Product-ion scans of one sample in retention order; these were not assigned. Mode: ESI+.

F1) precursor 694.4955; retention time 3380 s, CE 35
663.328 (100)
664.302 (32)
607.222 (4)

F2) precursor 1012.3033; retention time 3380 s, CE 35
428.948 (100)
355.107 (73)
444.942 (60)
341.122 (49)
370.833 (29)
962.690 (21)
503.175 (20)
327.003 (20)
961.946 (20)
707.927 (18)
325.149 (16)
281.259 (14)
502.472 (13)
950.064 (10)
519.101 (9)
576.555 (8)
866.332 (8)
415.140 (8)
381.656 (7)
944.518 (6)
981.477 (6)
687.596 (5)
811.519 (4)
967.001 (4)
909.180 (4)
755.299 (4)
898.614 (3)
886.238 (3)
854.717 (3)
862.629 (3)
362.923 (3)
954.707 (3)
692.761 (3)
869.473 (3)
581.240 (3)
609.513 (2)

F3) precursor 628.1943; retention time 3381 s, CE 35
371.017 (100)
355.101 (50)
592.713 (40)
444.970 (35)
223.092 (32)
609.315 (26)
610.370 (14)
415.260 (13)
611.239 (11)
281.216 (9)
207.159 (9)
524.729 (9)
267.163 (8)
428.799 (7)
565.553 (6)
596.837 (5)
296.915 (4)
435.287 (4)
392.334 (4)
394.242 (4)
353.088 (3)
455.406 (3)
417.846 (3)
190.845 (3)
608.419 (2)
567.606 (2)
604.169 (2)
481.372 (2)

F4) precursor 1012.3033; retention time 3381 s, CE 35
709.427 (100)
707.343 (88)
355.071 (43)
428.869 (41)
340.961 (30)
961.980 (19)
444.841 (17)
370.944 (15)
502.481 (13)
503.225 (13)
518.884 (12)
325.023 (12)
356.059 (11)
429.945 (10)
963.823 (8)
327.009 (7)
545.216 (6)
405.016 (6)
962.864 (6)
547.483 (6)
525.566 (4)
372.053 (4)
723.480 (4)
851.477 (4)
341.958 (4)
801.269 (4)
368.347 (4)
446.084 (3)
995.331 (3)
281.000 (3)
928.586 (3)
327.771 (3)
909.579 (2)
489.120 (2)
733.973 (2)
708.196 (2)

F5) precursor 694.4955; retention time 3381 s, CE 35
664.305 (100)
663.314 (41)
608.333 (4)
662.711 (3)

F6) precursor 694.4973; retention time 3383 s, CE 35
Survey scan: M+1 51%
663.274 (100)
664.312 (22)
607.257 (5)

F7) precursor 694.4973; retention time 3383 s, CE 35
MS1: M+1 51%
664.281 (100)
663.253 (33)
608.452 (4)
607.456 (2)

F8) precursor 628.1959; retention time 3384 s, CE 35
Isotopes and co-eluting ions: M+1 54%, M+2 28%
371.022 (100)
592.714 (88)
355.067 (69)
223.022 (46)
610.170 (45)
444.778 (35)
609.407 (27)
429.098 (24)
207.120 (18)
267.074 (16)
611.120 (12)
578.918 (11)
591.874 (11)
393.048 (10)
415.062 (9)
518.853 (7)
375.110 (7)
284.888 (7)
564.298 (7)
596.358 (6)
388.423 (6)
536.279 (6)
546.470 (5)
597.539 (5)
553.439 (5)
287.292 (5)
297.120 (5)
539.099 (5)
571.606 (4)
323.167 (4)
509.346 (4)
298.886 (4)
265.231 (3)
543.973 (3)
599.550 (3)
575.909 (3)

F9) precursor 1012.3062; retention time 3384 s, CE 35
354.935 (100)
429.128 (92)
444.759 (60)
502.834 (59)
341.084 (47)
962.490 (40)
325.059 (32)
370.962 (31)
281.122 (31)
518.924 (26)
414.917 (11)
707.369 (11)
295.262 (9)
327.168 (8)
428.510 (8)
407.177 (7)
701.453 (7)
659.265 (7)
517.411 (7)
709.308 (6)
953.754 (6)
358.168 (6)
805.538 (5)
813.260 (5)
910.017 (4)
685.529 (4)
774.470 (4)
927.360 (4)
929.139 (4)
650.082 (4)
329.252 (4)
445.448 (3)
475.362 (3)
703.608 (3)
651.150 (3)
470.553 (3)

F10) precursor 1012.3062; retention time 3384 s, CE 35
707.481 (100)
709.390 (98)
429.100 (58)
341.049 (45)
370.980 (32)
444.838 (32)
355.034 (28)
430.038 (27)
962.953 (27)
325.171 (20)
502.918 (17)
851.571 (16)
326.047 (12)
503.692 (10)
372.034 (9)
326.974 (8)
963.850 (7)
342.140 (7)
405.033 (7)
711.494 (6)
545.372 (6)
605.681 (5)
518.651 (5)
950.320 (4)
827.125 (4)
705.725 (3)
839.577 (3)
672.864 (3)
331.368 (3)
951.382 (3)
865.758 (3)
588.834 (3)
898.891 (3)
563.341 (2)
415.052 (2)
281.332 (2)

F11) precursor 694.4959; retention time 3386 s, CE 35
663.287 (100)
664.302 (23)
607.292 (4)

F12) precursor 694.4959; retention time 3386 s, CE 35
664.283 (100)
663.254 (27)
608.351 (3)
607.452 (2)

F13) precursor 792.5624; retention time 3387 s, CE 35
613.602 (100)
520.656 (44)
661.833 (43)
742.846 (38)
355.436 (36)
743.520 (31)
549.303 (28)
512.091 (27)
345.292 (24)
634.304 (21)
309.259 (21)
595.631 (19)
297.037 (19)
693.172 (19)
283.120 (19)
569.279 (19)
269.850 (18)
265.247 (18)
775.391 (18)
430.096 (17)
504.509 (17)
379.429 (17)
222.989 (17)
536.357 (17)
287.252 (17)
603.358 (16)
773.280 (16)
253.859 (16)
682.865 (15)
441.726 (15)
774.403 (14)
537.414 (14)
281.142 (13)
397.243 (13)
503.306 (13)
327.280 (12)

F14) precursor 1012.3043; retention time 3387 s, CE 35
429.118 (100)
370.910 (89)
355.061 (83)
444.769 (75)
341.062 (74)
502.963 (69)
325.112 (64)
962.645 (42)
326.892 (32)
281.074 (22)
961.873 (15)
358.945 (10)
518.672 (10)
993.861 (10)
297.065 (9)
369.043 (9)
707.378 (7)
428.435 (7)
941.437 (6)
708.694 (6)
550.373 (6)
897.716 (6)
953.053 (5)
356.039 (5)
685.339 (5)
813.554 (5)
672.329 (5)
690.016 (5)
926.817 (4)
458.673 (4)
476.346 (4)
911.294 (3)
867.339 (3)
946.138 (3)
563.070 (3)
914.770 (3)

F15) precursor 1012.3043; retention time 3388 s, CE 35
709.396 (100)
429.068 (71)
707.498 (67)
355.079 (63)
341.093 (44)
502.748 (43)
370.912 (43)
325.113 (31)
445.238 (29)
962.592 (18)
963.570 (15)
342.175 (15)
430.182 (15)
371.926 (13)
851.677 (12)
356.060 (12)
415.081 (12)
996.541 (12)
326.213 (9)
326.947 (8)
954.840 (7)
446.121 (7)
518.844 (6)
504.224 (5)
360.373 (5)
444.111 (5)
791.325 (4)
693.545 (4)
369.163 (4)
717.681 (4)
547.370 (4)
281.043 (4)
725.583 (4)
923.663 (3)
965.675 (3)
401.067 (3)

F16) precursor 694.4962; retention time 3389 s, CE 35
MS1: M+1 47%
663.299 (100)
664.301 (20)
607.254 (4)

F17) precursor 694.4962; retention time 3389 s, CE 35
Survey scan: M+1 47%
664.297 (100)
663.265 (45)
608.336 (5)
607.267 (3)

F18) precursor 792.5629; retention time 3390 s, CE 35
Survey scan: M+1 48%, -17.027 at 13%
613.277 (100)
757.176 (43)
495.466 (20)
309.218 (19)
595.118 (16)
543.617 (16)
269.292 (15)
491.179 (15)
774.620 (15)
287.167 (14)
283.198 (14)
341.175 (13)
465.049 (11)
725.376 (11)
356.040 (11)
259.198 (10)
503.976 (10)
503.061 (10)
775.538 (9)
747.354 (8)
371.221 (8)
383.073 (8)
505.108 (8)
429.990 (7)
251.100 (7)
613.978 (7)
742.415 (7)
409.213 (7)
363.157 (7)
497.542 (7)
702.971 (6)
447.166 (6)
451.443 (5)
610.646 (5)
607.340 (5)
578.376 (5)

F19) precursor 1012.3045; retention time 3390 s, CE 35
355.107 (100)
429.052 (90)
341.088 (88)
370.912 (78)
325.097 (74)
962.431 (57)
502.824 (49)
518.625 (41)
444.938 (29)
941.879 (23)
730.046 (21)
961.283 (16)
687.201 (14)
327.185 (12)
705.547 (12)
281.231 (11)
980.353 (10)
891.018 (10)
963.216 (10)
707.582 (9)
755.651 (9)
702.471 (8)
459.175 (8)
683.669 (8)
784.614 (8)
724.287 (8)
937.823 (7)
568.232 (7)
297.092 (6)
895.553 (6)
925.743 (6)
649.470 (6)
576.927 (6)
706.810 (5)
994.516 (5)
415.037 (5)

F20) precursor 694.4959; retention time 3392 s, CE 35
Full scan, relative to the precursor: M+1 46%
663.248 (100)
664.296 (18)
607.283 (4)

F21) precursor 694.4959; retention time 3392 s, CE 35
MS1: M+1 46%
664.321 (100)
663.266 (63)
608.365 (5)
607.457 (3)

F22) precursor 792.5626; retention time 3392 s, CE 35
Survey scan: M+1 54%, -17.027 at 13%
613.374 (100)
491.286 (23)
757.477 (23)
309.188 (21)
774.472 (19)
417.302 (14)
267.178 (14)
567.514 (13)
475.371 (12)
428.936 (11)
430.030 (11)
754.400 (11)
405.488 (10)
356.731 (9)
341.027 (9)
549.497 (8)
361.387 (8)
282.085 (8)
281.221 (7)
353.274 (7)
548.529 (6)
521.457 (6)
746.578 (6)
283.280 (6)
443.892 (6)
535.461 (6)
355.248 (6)
700.474 (5)
433.312 (5)
446.355 (5)
265.265 (5)
444.803 (4)
249.181 (4)
286.794 (4)
372.813 (4)
512.584 (4)

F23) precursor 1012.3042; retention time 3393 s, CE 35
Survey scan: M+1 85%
354.987 (100)
428.889 (75)
325.102 (53)
340.993 (53)
370.931 (48)
962.644 (41)
502.708 (33)
444.837 (32)
281.261 (23)
953.899 (19)
994.348 (16)
883.453 (14)
877.913 (13)
327.084 (13)
962.042 (13)
967.587 (10)
745.965 (9)
650.469 (8)
627.590 (8)
961.426 (8)
297.076 (8)
358.069 (8)
442.302 (8)
886.485 (7)
562.596 (7)
691.579 (6)
927.672 (6)
594.633 (6)
710.389 (6)
701.384 (6)
714.720 (5)
910.444 (5)
730.464 (5)
478.376 (4)
899.680 (4)
727.374 (4)

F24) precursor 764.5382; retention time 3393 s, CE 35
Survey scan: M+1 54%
746.787 (100)
663.300 (62)
704.277 (55)
715.451 (47)
607.619 (46)
578.172 (46)
492.066 (44)
705.582 (44)
664.717 (42)
717.549 (39)
535.549 (36)
646.560 (35)
662.559 (33)
357.355 (32)
485.471 (27)
475.279 (27)
651.551 (25)
714.696 (19)
554.109 (17)
608.778 (16)
667.631 (15)
531.217 (15)
507.448 (14)
700.593 (14)
559.280 (14)
617.420 (14)
295.361 (13)
580.704 (13)
469.330 (13)
745.406 (13)
508.562 (12)
691.129 (11)
701.283 (11)
643.612 (11)
399.454 (11)
703.250 (10)

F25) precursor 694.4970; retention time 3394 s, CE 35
663.289 (100)
664.314 (22)
607.284 (5)

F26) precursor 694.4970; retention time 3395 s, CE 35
664.314 (100)
663.324 (65)
608.275 (5)
607.225 (3)

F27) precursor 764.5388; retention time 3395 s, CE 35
663.499 (100)
704.984 (59)
731.665 (37)
631.925 (34)
718.272 (29)
664.331 (29)
703.554 (24)
509.407 (22)
507.498 (21)
747.108 (19)
714.985 (19)
643.641 (18)
674.797 (18)
523.361 (18)
609.083 (16)
640.750 (14)
651.250 (13)
587.045 (12)
729.547 (12)
721.553 (12)
662.184 (12)
407.158 (11)
709.364 (10)
632.673 (9)
745.136 (9)
305.268 (8)
383.393 (8)
548.517 (7)
720.326 (7)
295.182 (7)
701.182 (6)
607.373 (5)
635.462 (5)
577.618 (5)
591.304 (5)
487.522 (5)

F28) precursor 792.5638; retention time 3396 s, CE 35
505.142 (100)
613.436 (97)
595.255 (81)
445.950 (78)
281.047 (69)
463.553 (62)
535.983 (57)
676.008 (55)
577.525 (46)
614.038 (44)
774.488 (44)
429.021 (36)
731.645 (36)
354.830 (32)
518.801 (30)
359.224 (29)
471.204 (29)
343.229 (29)
502.968 (28)
487.275 (27)
718.410 (25)
677.559 (25)
603.963 (24)
491.331 (23)
373.205 (23)
657.546 (21)
428.090 (21)
283.084 (20)
356.206 (20)
557.660 (20)
617.721 (19)
775.132 (17)
511.476 (16)
264.923 (16)
520.895 (16)
223.182 (15)

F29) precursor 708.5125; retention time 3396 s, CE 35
663.298 (100)
607.226 (13)

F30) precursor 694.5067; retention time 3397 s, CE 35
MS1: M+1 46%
663.288 (100)
664.294 (13)
607.280 (4)

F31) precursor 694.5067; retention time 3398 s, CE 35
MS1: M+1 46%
664.326 (100)
663.298 (91)
608.421 (5)
607.369 (4)

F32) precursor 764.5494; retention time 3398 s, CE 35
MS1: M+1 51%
663.430 (100)
704.711 (76)
745.336 (76)
664.314 (53)
705.418 (39)
645.577 (31)
673.576 (27)
507.547 (27)
718.263 (24)
647.500 (21)
573.556 (21)
715.095 (20)
553.501 (19)
714.153 (18)
696.496 (18)
594.086 (17)
700.107 (15)
312.736 (15)
479.128 (13)
520.383 (13)
223.251 (13)
557.416 (13)
596.403 (12)
456.488 (12)
746.223 (11)
457.440 (10)
736.610 (10)
420.466 (10)
621.663 (9)
531.818 (9)
547.358 (9)
627.278 (9)
720.467 (8)
450.819 (8)
359.278 (8)
651.555 (8)

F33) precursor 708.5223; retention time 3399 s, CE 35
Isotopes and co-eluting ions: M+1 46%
663.285 (100)
607.196 (11)

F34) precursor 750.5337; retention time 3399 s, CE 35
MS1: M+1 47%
663.445 (100)
607.408 (31)
587.388 (11)
701.568 (11)
662.786 (11)
731.363 (10)
700.873 (8)
691.617 (7)
665.259 (7)
683.655 (7)
469.814 (6)
493.281 (6)
665.951 (4)
305.324 (4)
621.301 (4)
706.544 (4)
510.913 (3)
504.023 (3)
407.079 (3)
568.875 (3)
649.357 (3)
505.249 (3)
679.601 (3)
623.704 (3)
585.542 (3)
451.382 (3)
732.319 (3)
560.437 (2)
522.617 (2)
543.274 (2)
562.693 (2)
551.370 (2)
465.717 (2)
655.153 (2)
647.159 (2)
435.407 (2)

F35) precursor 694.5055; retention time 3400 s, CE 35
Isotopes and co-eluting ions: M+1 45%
663.322 (100)
664.321 (28)
662.720 (8)
607.263 (4)

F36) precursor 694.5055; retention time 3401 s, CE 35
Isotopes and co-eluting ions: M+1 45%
664.306 (100)
663.306 (60)
608.329 (6)
607.250 (3)

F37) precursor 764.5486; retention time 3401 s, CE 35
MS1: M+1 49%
663.270 (100)
704.967 (57)
703.598 (39)
652.670 (31)
746.662 (28)
664.663 (26)
610.753 (25)
508.606 (22)
665.387 (22)
747.780 (22)
701.495 (18)
459.525 (18)
718.533 (17)
602.312 (15)
717.489 (15)
619.352 (14)
677.016 (14)
668.104 (13)
711.250 (12)
432.819 (12)
552.722 (12)
699.521 (10)
479.697 (9)
592.600 (9)
428.459 (9)
263.068 (9)
546.283 (8)
723.589 (7)
732.754 (7)
449.308 (7)
697.375 (6)
571.579 (6)
387.379 (6)
383.075 (5)
705.703 (4)
541.430 (3)

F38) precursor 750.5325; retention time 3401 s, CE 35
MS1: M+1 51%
663.277 (100)
607.365 (25)
561.454 (14)
719.497 (14)
731.495 (11)
645.867 (10)
587.517 (9)
691.247 (9)
653.332 (8)
493.460 (8)
585.911 (7)
470.302 (7)
665.429 (6)
631.571 (5)
713.349 (5)
661.979 (5)
733.306 (5)
701.377 (5)
477.010 (4)
505.651 (4)
524.555 (4)
683.381 (4)
548.414 (4)
525.581 (3)
616.933 (3)
520.586 (3)
439.482 (3)
445.482 (3)
530.407 (2)
689.508 (2)
671.398 (2)
291.344 (2)
521.388 (2)

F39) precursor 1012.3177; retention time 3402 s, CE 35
341.111 (100)
428.996 (69)
962.405 (65)
355.039 (62)
444.969 (57)
370.774 (51)
502.838 (46)
325.157 (30)
281.083 (21)
414.680 (21)
707.471 (14)
927.109 (13)
961.738 (8)
344.821 (7)
854.663 (7)
966.449 (7)
295.155 (7)
898.625 (7)
963.060 (6)
993.928 (6)
960.661 (6)
701.520 (6)
895.878 (5)
463.418 (5)
757.212 (5)
953.935 (5)
951.612 (5)
685.639 (4)
622.281 (4)
938.176 (3)
657.620 (3)
702.866 (3)
327.264 (3)
686.713 (3)
867.560 (3)
518.542 (2)

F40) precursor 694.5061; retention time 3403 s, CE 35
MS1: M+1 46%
663.279 (100)
664.330 (28)
607.269 (5)

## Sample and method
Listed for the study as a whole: Physcomitrium patens, blank sample
MS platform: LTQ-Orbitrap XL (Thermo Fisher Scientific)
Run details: organism: Physcomitrium patens; strain: Gransden; treatment: control; tissue: gametophore
Title: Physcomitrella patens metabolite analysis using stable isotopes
